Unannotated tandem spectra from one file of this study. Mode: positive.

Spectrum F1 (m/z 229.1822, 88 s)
(77.0912,100%)
(229.1824,37%)

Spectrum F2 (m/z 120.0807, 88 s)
(74.0601,7%)
(120.0807,100%)

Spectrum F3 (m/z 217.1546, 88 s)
(217.1546,100%)

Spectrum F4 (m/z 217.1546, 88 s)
(72.0808,100%)
(217.1547,37%)

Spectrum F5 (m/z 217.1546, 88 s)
(72.0808,100%)
(217.1546,36%)

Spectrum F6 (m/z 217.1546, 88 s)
(72.0808,100%)
(217.1546,28%)

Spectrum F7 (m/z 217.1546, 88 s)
(72.0808,100%)
(217.1546,35%)

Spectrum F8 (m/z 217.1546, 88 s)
(72.0808,100%)
(217.1546,35%)

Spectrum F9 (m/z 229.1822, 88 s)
(59.0677,11%)
(77.0913,100%)
(229.1825,7%)

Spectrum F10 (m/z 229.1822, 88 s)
(59.0677,9%)
(77.0913,100%)

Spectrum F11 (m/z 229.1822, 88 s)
(59.0677,11%)
(77.0913,100%)

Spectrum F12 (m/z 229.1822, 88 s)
(77.0912,100%)
